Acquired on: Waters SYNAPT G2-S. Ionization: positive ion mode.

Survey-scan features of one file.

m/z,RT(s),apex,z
845.700,793,4.9e2,-
218.920,793,4.3e2,-
329.230,793,4.1e2,-
386.844,793,3.8e2,-
803.650,793,3.3e2,-
776.795,796,1.4e3,-
478.836,796,1.4e3,-
294.939,796,1.2e3,-
682.798,796,1.2e3,-
190.912,796,1.1e3,-
546.822,796,1.1e3,-
656.794,796,9.4e2,-
342.861,796,9.3e2,-
835.753,796,8.3e2,-
396.873,796,8.2e2,-
290.075,796,7.6e2,-
234.894,796,7.5e2,-
588.806,796,7.5e2,-
163.098,796,7.5e2,-
698.774,796,7.4e2,-
464.861,796,7.1e2,-
370.869,796,6.8e2,-
736.811,796,6.6e2,-
124.923,796,6.4e2,-
767.774,796,6.1e2,-
818.763,796,6.1e2,-
751.801,796,5.5e2,-
227.956,796,4.7e2,-
547.837,796,4.6e2,-
301.143,796,4.5e2,-
531.864,796,4.3e2,-
354.895,796,4.1e2,-
164.144,796,4.0e2,-
114.894,796,3.7e2,-
454.830,796,3.3e2,-
468.805,796,2.6e2,-
231.119,801,5.1e2,-
128.953,801,3.2e2,-
174.091,805,3.0e2,-
197.918,809,1.2e3,-
113.941,809,7.1e2,-
154.967,809,6.1e2,-
244.917,813,5.4e2,-
115.980,813,5.1e2,-
258.863,813,4.6e2,-
202.896,813,3.9e2,-
237.864,813,3.8e2,-
282.906,813,3.2e2,-
240.887,813,2.6e2,-
111.969,817,1.0e3,-
139.965,817,5.4e2,-
102.014,817,5.1e2,-
146.953,817,4.2e2,-
109.960,817,3.3e2,-
279.864,821,1.2e3,-
197.911,821,8.8e2,-
219.898,821,7.4e2,-
290.859,821,5.2e2,-
347.818,821,5.1e2,-
173.870,821,4.5e2,-
329.846,821,3.7e2,-
115.940,821,3.2e2,-
269.874,821,2.8e2,-
127.459,821,2.6e2,-
275.889,824,1.4e3,-
201.888,824,1.3e3,-
124.957,824,1.3e3,-
392.815,824,9.1e2,-
217.860,824,8.2e2,-
246.863,824,7.7e2,-
258.887,824,6.9e2,-
172.863,824,6.8e2,-
149.955,824,5.5e2,-
196.410,824,4.8e2,-
216.933,824,4.5e2,-
261.919,824,4.4e2,-
192.922,824,4.4e2,-
192.933,824,4.2e2,-
112.979,824,3.4e2,-
187.404,824,3.0e2,-
138.959,824,2.7e2,-
135.946,824,2.7e2,-
297.876,824,2.5e2,-
189.945,824,2.5e2,-
242.890,824,2.4e2,-
170.983,824,1.7e2,-
307.861,829,1.4e3,-
135.993,829,1.1e3,-
145.930,829,1.1e3,-
411.756,829,1.1e3,1
234.863,829,1.0e3,-
309.936,829,8.8e2,-
116.976,829,7.4e2,-
222.960,829,7.4e2,-
100.933,829,5.7e2,-
136.463,829,5.6e2,-
188.939,829,5.3e2,-
260.862,829,4.7e2,-
396.790,829,4.7e2,-
280.867,829,4.3e2,-
140.971,829,3.4e2,-
193.928,829,3.4e2,-
185.894,829,3.3e2,-
453.784,829,3.1e2,-
288.916,829,2.6e2,-
157.898,829,2.4e2,-
301.888,829,2.0e2,-
229.882,829,1.9e2,-
174.878,829,1.8e2,-
179.938,829,1.7e2,-
193.917,832,1.2e3,-
303.884,832,1.1e3,-
218.868,832,7.6e2,-
322.890,832,7.4e2,-
177.902,832,7.1e2,-
273.892,832,4.2e2,-
152.923,832,4.1e2,-
131.963,832,4.0e2,-
277.890,832,3.3e2,-
194.945,832,3.3e2,-
185.928,832,3.1e2,-
228.887,832,2.9e2,-
207.111,832,2.9e2,-
110.962,832,2.8e2,-
408.791,832,2.7e2,-
317.850,832,2.6e2,-
264.935,832,2.3e2,-
165.922,832,2.1e2,-
184.943,832,2.0e2,-
182.930,832,1.9e2,-
154.991,832,1.4e2,-
219.928,837,6.4e2,-
150.915,837,5.4e2,-
193.948,837,5.3e2,-
414.269,837,5.0e2,-
186.957,837,4.2e2,-
210.933,837,4.0e2,-
445.801,837,3.6e2,-
226.395,837,3.5e2,-
130.979,837,3.1e2,-
157.962,837,2.9e2,-
425.788,837,2.7e2,-
297.839,837,2.5e2,-
368.831,837,2.2e2,-
402.807,837,2.0e2,-
276.884,840,8.3e2,-
385.837,840,5.1e2,-
207.986,840,2.9e2,-
116.928,840,2.9e2,-
225.907,840,2.4e2,-
369.832,840,2.3e2,-
155.962,840,2.3e2,-
425.783,840,2.1e2,-
311.834,840,1.6e2,-
191.932,845,6.8e2,-
367.826,845,5.0e2,-
233.878,845,2.8e2,-
260.889,845,2.5e2,-
143.970,845,1.9e2,-
259.913,845,1.5e2,-
173.931,849,3.8e2,-
199.183,849,2.5e2,-
263.873,849,2.2e2,-
128.952,849,1.7e2,-
355.802,849,1.6e2,-
148.112,849,1.5e2,-
149.928,852,5.2e2,-
194.939,852,3.4e2,-
386.836,852,3.0e2,-
247.883,852,2.6e2,-
263.903,852,2.4e2,-
326.864,852,1.9e2,-
270.890,857,4.1e2,-
367.833,857,2.5e2,-
168.922,860,2.5e2,-
114.956,860,1.9e2,-
199.944,860,1.3e2,-
255.878,865,8.4e2,-
392.810,865,2.6e2,-
195.930,865,1.4e2,-
358.840,865,1.2e2,-
385.841,868,3.7e2,-
195.089,868,2.4e2,-
183.061,876,1.3e2,-
389.815,884,3.9e2,-
